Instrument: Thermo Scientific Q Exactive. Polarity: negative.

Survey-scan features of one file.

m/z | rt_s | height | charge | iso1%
298.022 | 790 | 8.0e4 | - | -
417.080 | 790 | 7.3e4 | - | -
202.033 | 790 | 7.3e4 | - | -
122.024 | 790 | 5.2e4 | - | -
303.055 | 790 | 4.5e4 | - | -
216.901 | 790 | 4.3e4 | - | -
74.988 | 790 | 3.9e4 | - | -
167.997 | 790 | 3.7e4 | - | -
176.009 | 791 | 1.6e5 | - | -
281.073 | 791 | 1.3e5 | - | -
201.071 | 791 | 1.3e5 | - | -
174.008 | 791 | 1.2e5 | - | -
158.043 | 791 | 1.2e5 | - | -
118.091 | 791 | 1.1e5 | - | -
416.096 | 791 | 4.8e4 | - | -
422.113 | 791 | 4.7e4 | - | -
96.009 | 791 | 4.5e4 | - | -
482.134 | 791 | 3.6e4 | - | -
400.131 | 793 | 1.3e5 | - | -
341.094 | 793 | 9.4e4 | - | -
476.117 | 793 | 6.9e4 | - | -
256.086 | 793 | 6.6e4 | - | -
178.006 | 793 | 5.0e4 | - | -
275.065 | 793 | 4.9e4 | - | -
327.086 | 793 | 4.0e4 | - | -
394.114 | 794 | 9.4e4 | - | -
214.039 | 794 | 8.3e4 | - | -
145.062 | 794 | 7.1e4 | - | -
148.906 | 794 | 7.0e4 | - | -
287.103 | 794 | 3.8e4 | - | -
275.056 | 795 | 1.5e5 | - | -
141.070 | 795 | 8.7e4 | - | -
286.042 | 795 | 5.3e4 | - | -
123.946 | 795 | 5.1e4 | - | -
217.104 | 795 | 4.6e4 | - | -
314.945 | 795 | 3.7e4 | - | -
276.040 | 797 | 2.4e5 | 1 | 9
294.013 | 797 | 1.1e5 | - | -
317.129 | 797 | 6.1e4 | - | -
535.153 | 797 | 4.5e4 | - | -
136.863 | 797 | 4.1e4 | - | -
305.079 | 798 | 2.5e5 | 1 | 11
335.077 | 798 | 1.2e5 | - | -
398.123 | 798 | 1.1e5 | - | -
260.062 | 798 | 1.0e5 | - | -
376.110 | 798 | 1.0e5 | - | -
237.109 | 798 | 9.2e4 | - | -
220.996 | 798 | 8.9e4 | 1 | 27
316.052 | 798 | 8.2e4 | - | -
210.931 | 798 | 7.6e4 | - | -
171.066 | 798 | 7.1e4 | - | -
128.045 | 798 | 6.9e4 | - | -
302.119 | 798 | 5.2e4 | - | -
425.123 | 798 | 4.8e4 | - | -
401.102 | 798 | 3.9e4 | - | -
162.019 | 798 | 3.6e4 | - | -
147.946 | 800 | 3.4e5 | - | -
216.019 | 800 | 1.9e5 | - | -
385.131 | 800 | 1.5e5 | - | -
214.833 | 800 | 1.3e5 | - | -
249.016 | 800 | 1.2e5 | - | -
246.041 | 800 | 1.2e5 | - | -
162.068 | 800 | 1.2e5 | - | -
293.016 | 800 | 1.2e5 | 1 | 30
338.004 | 800 | 1.2e5 | - | -
303.131 | 800 | 1.2e5 | - | -
190.037 | 800 | 1.2e5 | - | -
350.122 | 800 | 1.1e5 | - | -
304.052 | 800 | 1.1e5 | - | -
285.120 | 800 | 1.1e5 | - | -
250.981 | 800 | 9.8e4 | - | -
319.099 | 800 | 9.3e4 | - | -
356.171 | 800 | 6.8e4 | - | -
224.803 | 800 | 6.6e4 | - | -
200.041 | 800 | 6.3e4 | - | -
349.119 | 800 | 5.2e4 | - | -
441.193 | 800 | 4.8e4 | - | -
427.164 | 800 | 4.3e4 | - | -
446.119 | 800 | 4.3e4 | - | -
357.059 | 800 | 4.3e4 | - | -
293.028 | 800 | 4.2e4 | - | -
100.040 | 800 | 4.1e4 | - | -
252.978 | 800 | 4.0e4 | - | -
369.993 | 801 | 6.9e4 | - | -
358.112 | 801 | 3.7e4 | - | -
129.055 | 803 | 3.4e5 | - | -
111.020 | 803 | 1.9e5 | - | -
212.834 | 803 | 1.7e5 | - | -
134.047 | 804 | 3.3e5 | - | -
77.015 | 804 | 2.1e5 | - | -
143.071 | 804 | 1.0e5 | - | -
149.944 | 805 | 1.4e5 | - | -
221.030 | 805 | 9.6e4 | - | -
232.924 | 805 | 7.6e4 | - | -
116.035 | 805 | 6.4e4 | - | -
293.019 | 805 | 5.8e4 | - | -
173.957 | 805 | 5.7e4 | - | -
342.065 | 805 | 4.5e4 | - | -
160.025 | 807 | 1.3e5 | - | -
74.045 | 807 | 1.2e5 | - | -
182.009 | 807 | 4.7e4 | - | -
332.111 | 807 | 4.0e4 | - | -
144.066 | 807 | 3.6e4 | - | -
215.837 | 808 | 3.5e5 | - | -
154.947 | 808 | 3.3e5 | - | -
195.088 | 808 | 3.2e5 | 1 | 8
217.836 | 808 | 1.4e5 | - | -
247.990 | 808 | 1.1e5 | - | -
202.029 | 808 | 1.1e5 | - | -
234.976 | 808 | 6.8e4 | - | -
199.055 | 808 | 5.1e4 | - | -
257.015 | 808 | 3.9e4 | - | -
118.092 | 810 | 3.9e5 | - | -
196.994 | 810 | 3.4e5 | - | -
232.979 | 810 | 1.3e5 | - | -
205.867 | 810 | 7.7e4 | - | -
232.014 | 810 | 6.0e4 | - | -
147.030 | 810 | 4.1e4 | - | -
334.177 | 811 | 1.7e5 | 1 | 22
286.102 | 811 | 7.1e4 | - | -
156.028 | 811 | 6.0e4 | - | -
227.065 | 811 | 5.7e4 | - | -
472.207 | 811 | 4.8e4 | - | -
174.954 | 811 | 4.3e4 | - | -
123.858 | 811 | 4.0e4 | - | -
94.972 | 813 | 9.2e4 | - | -
127.051 | 813 | 8.5e4 | - | -
272.108 | 814 | 3.8e5 | - | -
217.976 | 814 | 1.9e5 | - | -
173.986 | 814 | 1.3e5 | - | -
155.976 | 814 | 1.1e5 | - | -
159.023 | 814 | 6.5e4 | - | -
168.027 | 814 | 5.6e4 | - | -
230.039 | 814 | 3.9e4 | - | -
105.955 | 814 | 3.6e4 | - | -
321.061 | 814 | 3.6e4 | - | -
128.035 | 815 | 2.1e5 | - | -
242.097 | 815 | 1.5e5 | - | -
102.056 | 815 | 1.4e5 | - | -
74.004 | 815 | 6.7e4 | - | -
248.973 | 815 | 6.0e4 | - | -
75.029 | 815 | 4.2e4 | - | -
171.020 | 815 | 3.6e4 | - | -
100.933 | 817 | 1.5e5 | - | -
97.931 | 817 | 5.2e4 | - | -
261.040 | 817 | 4.5e4 | - | -
268.041 | 817 | 4.1e4 | - | -
175.995 | 817 | 3.8e4 | - | -
245.075 | 818 | 3.9e5 | 1 | 6
320.047 | 818 | 3.5e5 | - | -
462.114 | 818 | 1.8e5 | - | -
116.921 | 818 | 1.3e5 | - | -
279.000 | 818 | 8.9e4 | - | -
279.997 | 818 | 7.2e4 | - | -
197.567 | 818 | 7.0e4 | - | -
200.023 | 818 | 3.8e4 | - | -
290.119 | 820 | 2.4e5 | - | -
140.963 | 820 | 8.5e4 | - | -
156.998 | 820 | 7.9e4 | - | -
113.926 | 820 | 5.9e4 | - | -
105.032 | 820 | 4.6e4 | - | -
267.057 | 820 | 4.6e4 | - | -
231.059 | 821 | 3.4e5 | 1 | 7
159.970 | 821 | 1.8e5 | - | -
316.116 | 821 | 1.4e5 | - | -
262.024 | 821 | 1.1e5 | - | -
208.020 | 821 | 6.3e4 | - | -
186.026 | 821 | 4.7e4 | - | -
101.924 | 821 | 3.8e4 | - | -
186.038 | 822 | 3.3e5 | - | -
189.013 | 822 | 3.1e5 | - | -
104.069 | 822 | 1.7e5 | - | -
285.001 | 822 | 1.6e5 | - | -
203.960 | 822 | 1.5e5 | - | -
104.002 | 822 | 1.5e5 | - | -
202.003 | 822 | 1.3e5 | - | -
194.993 | 822 | 1.2e5 | - | -
284.919 | 822 | 1.2e5 | - | -
458.191 | 822 | 9.8e4 | - | -
237.956 | 822 | 8.4e4 | - | -
415.141 | 822 | 8.1e4 | - | -
315.930 | 822 | 7.8e4 | - | -
144.027 | 822 | 6.9e4 | - | -
389.126 | 822 | 5.5e4 | - | -
161.994 | 822 | 5.4e4 | - | -
118.030 | 822 | 4.5e4 | - | -
307.046 | 822 | 4.2e4 | - | -
243.953 | 822 | 4.2e4 | - | -
132.923 | 824 | 1.6e5 | - | -
234.958 | 824 | 1.3e5 | - | -
98.025 | 824 | 1.1e5 | - | -
214.048 | 824 | 7.6e4 | - | -
238.949 | 824 | 7.2e4 | - | -
159.992 | 824 | 7.1e4 | - | -
141.960 | 824 | 6.4e4 | - | -
253.041 | 824 | 4.5e4 | - | -
284.006 | 824 | 4.0e4 | - | -
247.025 | 824 | 4.0e4 | - | -
116.969 | 825 | 1.5e5 | - | -
141.070 | 825 | 7.0e4 | - | -
